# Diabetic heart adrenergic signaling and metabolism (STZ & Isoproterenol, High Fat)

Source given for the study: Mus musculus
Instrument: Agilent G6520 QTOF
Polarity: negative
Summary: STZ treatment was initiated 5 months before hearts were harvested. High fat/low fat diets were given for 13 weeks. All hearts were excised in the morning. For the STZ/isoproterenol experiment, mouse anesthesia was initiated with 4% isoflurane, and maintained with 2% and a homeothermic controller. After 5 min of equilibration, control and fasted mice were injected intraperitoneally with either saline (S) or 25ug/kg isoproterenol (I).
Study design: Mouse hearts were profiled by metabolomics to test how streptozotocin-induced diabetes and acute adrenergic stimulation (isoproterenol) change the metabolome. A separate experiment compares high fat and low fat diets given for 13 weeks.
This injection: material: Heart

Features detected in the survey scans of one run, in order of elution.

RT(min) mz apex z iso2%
23.13 177.041 8.0e2 - -
23.14 138.940 1.1e3 - -
23.16 476.842 7.0e2 - -
23.18 463.270 8.9e2 - -
23.18 408.282 7.3e2 - -
23.18 535.808 7.2e2 - -
23.18 198.904 7.2e2 - -
23.19 289.911 1.3e3 - -
23.19 439.873 7.8e2 - -
23.21 230.915 1.3e3 - -
23.21 134.897 9.0e2 - -
23.23 137.937 7.5e2 - -
23.26 332.915 8.1e2 - -
23.26 253.021 7.5e2 - -
23.28 691.976 9.0e2 - -
23.28 316.885 8.3e2 - -
23.29 141.018 8.8e2 - -
23.29 235.925 8.6e2 - -
23.31 176.980 7.5e2 - -
23.33 338.895 1.4e3 - -
23.33 174.060 1.1e3 - -
23.34 275.219 1.1e3 - -
23.34 463.268 7.9e2 - -
23.34 197.958 7.2e2 - -
23.36 313.910 1.1e3 - -
23.36 514.949 7.2e2 - -
23.38 176.921 9.4e2 - -
23.38 426.204 7.1e2 - -
23.39 195.908 8.2e2 - -
23.41 318.887 1.3e3 - -
23.41 330.918 1.3e3 - -
23.41 691.974 8.0e2 - -
23.43 504.000 1.2e3 - -
23.43 264.008 9.8e2 - -
23.43 477.273 7.1e2 - -
23.44 233.044 1.4e3 - -
23.44 289.909 9.2e2 - -
23.44 439.878 8.9e2 - -
23.46 247.046 1.4e3 - -
23.46 441.874 7.0e2 - -
23.51 578.817 1.0e3 - -
23.51 290.901 1.0e3 - -
23.51 276.929 8.6e2 - -
23.51 253.021 6.8e2 - -
23.53 1122.018 8.7e2 - -
23.53 959.965 8.0e2 - -
23.54 500.844 8.3e2 1 -
23.56 197.958 7.6e2 - -
23.58 289.911 1.2e3 - -
23.58 177.039 7.3e2 - -
23.63 366.993 1.0e3 - -
23.63 152.940 9.2e2 - -
23.64 216.917 8.2e2 - -
23.66 255.234 8.4e2 - -
23.67 268.905 7.4e2 - -
23.67 146.029 7.3e2 - -
23.69 442.869 1.1e3 - -
23.69 439.880 6.9e2 - -
23.72 380.904 1.2e3 - -
23.76 325.020 7.5e2 - -
23.76 192.068 7.3e2 - -
23.76 152.940 7.0e2 - -
23.77 1122.024 9.6e2 - -
23.77 967.003 6.9e2 - -
23.79 332.916 8.3e2 - -
23.81 313.909 9.1e2 - -
23.82 247.045 1.2e3 - -
23.82 365.891 8.8e2 - -
23.86 316.884 7.7e2 - -
23.91 691.977 8.3e2 - -
23.92 290.904 1.1e3 - -
23.94 503.280 9.2e2 - -
23.97 290.907 1.1e3 - -
23.97 177.044 6.9e2 - -
23.99 313.911 9.5e2 - -
23.99 412.823 8.6e2 - -
23.99 447.275 8.0e2 - -
24.01 477.270 6.8e2 - -
24.02 254.960 1.0e3 - -
24.02 134.897 8.7e2 - -
24.02 938.993 8.2e2 - -
24.02 1005.011 7.2e2 - -
24.04 116.929 8.2e2 - -
24.06 177.039 8.7e2 - -
24.07 138.940 1.3e3 - -
24.07 489.276 8.4e2 - -
24.07 173.077 8.2e2 - -
24.09 350.861 1.3e3 - -
24.09 313.908 1.1e3 - -
24.09 152.938 6.9e2 - -
24.11 120.037 7.1e2 - -
24.12 380.904 1.1e3 - -
24.12 476.839 7.4e2 - -
24.14 233.047 1.4e3 - -
24.14 230.918 1.4e3 - -
24.14 275.106 9.9e2 - -
24.16 318.888 1.4e3 - -
24.17 247.048 1.2e3 - -
24.17 518.851 1.1e3 - -
24.17 959.974 8.5e2 - -
